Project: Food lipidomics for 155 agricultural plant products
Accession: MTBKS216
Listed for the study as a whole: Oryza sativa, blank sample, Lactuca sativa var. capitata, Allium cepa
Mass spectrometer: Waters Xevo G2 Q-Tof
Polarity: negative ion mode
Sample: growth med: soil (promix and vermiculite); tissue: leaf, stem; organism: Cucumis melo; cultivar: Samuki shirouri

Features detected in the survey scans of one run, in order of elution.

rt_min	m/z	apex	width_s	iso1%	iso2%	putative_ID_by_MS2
0.04	178.842	1.3e3	7	-	-
0.12	197.806	9.2e2	2	-	-
0.13	219.848	1.0e3	4	-	-
0.16	176.842	7.9e2	5	-	-
0.19	219.845	1.3e3	3	-	-
0.22	178.843	1.4e3	7	-	-
0.24	565.230	2.0e3	8	-	-
0.27	341.088	5.7e4	7	16	4
0.27	431.099	5.1e4	7	-	-
0.27	593.153	2.8e4	7	27	-
0.27	173.009	2.2e4	7	-	-
0.27	563.215	2.2e4	7	-	-	C28H35O12-
0.27	142.998	1.2e4	7	-	-
0.27	355.104	8.9e3	7	-	-
0.27	547.218	8.0e3	7	31	-
0.27	112.988	6.4e3	7	-	-
0.27	179.035	4.7e3	7	7	-
0.27	545.202	4.0e3	7	-	-
0.27	161.024	2.7e3	7	-	-
0.27	433.106	2.7e3	7	-	-
0.27	385.116	2.6e3	7	-	-
0.27	369.121	2.3e3	6	-	-
0.27	129.019	2.1e3	6	-	-
0.27	413.145	2.0e3	7	-	-
0.27	145.015	1.9e3	6	-	-
0.27	175.024	1.8e3	8	-	-
0.27	111.009	1.4e3	6	-	-
0.27	177.020	1.4e3	4	-	-
0.27	465.190	1.4e3	8	-	-
0.27	399.129	1.2e3	8	-	-
0.27	427.158	1.2e3	7	-	-
0.27	251.055	1.0e3	7	-	-
0.30	503.122	3.7e3	8	-	-
0.30	193.054	1.1e3	8	-	-
0.34	176.844	1.1e3	18	-	-
0.34	180.840	8.4e2	11	-	-
0.35	626.206	8.0e2	5	-	-
0.37	178.842	1.9e3	10	-	-
0.40	178.979	8.6e2	3	-	-
0.41	146.941	9.5e2	2	-	-
0.41	180.923	1.2e3	2	-	-
0.41	134.866	1.1e3	1	-	-
0.41	182.921	8.0e2	2	-	-
0.42	206.971	9.8e2	2	-	-
0.47	503.119	1.0e3	8	-	-
0.57	219.846	1.4e3	7	-	-
0.60	195.811	1.1e3	1	-	-
0.61	219.845	1.1e3	3	-	-
0.61	221.846	1.1e3	3	-	-
0.62	255.823	8.7e2	2	-	-
0.65	109.041	7.9e2	3	-	-
0.65	221.842	7.8e2	2	-	-
0.66	219.848	9.5e2	3	-	-
0.70	221.844	8.3e2	4	-	-
0.94	197.807	9.8e2	5	-	-
1.00	221.842	1.0e3	3	-	-
1.10	178.840	1.3e3	4	-	-
1.10	197.808	8.6e2	7	-	-
1.12	221.844	9.7e2	11	-	-
1.16	100.934	1.1e3	4	-	-
1.16	219.848	1.0e3	4	-	-
1.20	195.813	7.6e2	3	-	-
1.20	176.844	9.5e2	11	-	-
1.23	197.810	7.6e2	9	-	-
1.28	178.842	1.5e3	26	-	-
1.29	255.824	8.1e2	5	-	-
1.30	180.840	8.6e2	12	-	-
1.31	219.846	1.4e3	12	-	-
1.33	195.812	9.7e2	4	-	-
1.37	474.265	1.1e3	4	25	-
1.44	219.845	1.3e3	2	-	-
1.47	219.847	1.4e3	6	-	-
1.48	197.808	1.2e3	12	-	-
1.51	221.845	9.8e2	6	-	-
1.55	559.316	9.6e2	5	-	-
1.55	195.811	9.0e2	5	-	-
1.58	176.844	1.1e3	36	-	-
1.61	221.844	1.0e3	6	-	-
1.63	257.821	8.1e2	5	-	-
1.64	666.059	8.9e2	1	52	-
1.65	178.840	1.1e3	3	-	-
1.66	476.278	8.6e2	4	25	-
1.67	666.064	1.1e3	3	-	-
1.69	219.846	1.4e3	9	-	-
1.70	197.810	8.8e2	6	-	-
1.72	219.846	1.5e3	11	-	-
1.76	221.844	8.9e2	8	-	-
1.78	221.840	7.8e2	2	-	-
1.84	485.284	1.2e4	4	31	-
1.87	769.438	1.6e3	5	34	-
1.88	786.430	9.4e2	7	-	-
1.88	109.040	8.2e2	4	-	-
1.90	767.423	1.1e3	3	-	-
1.90	219.847	1.1e3	8	-	-
1.90	721.420	1.0e3	4	46	-
1.90	785.431	9.0e2	4	-	-
1.91	784.419	9.9e2	2	-	-
1.92	197.808	1.2e3	15	-	-
1.93	775.395	7.7e2	2	-	-
1.93	176.844	1.0e3	7	-	-
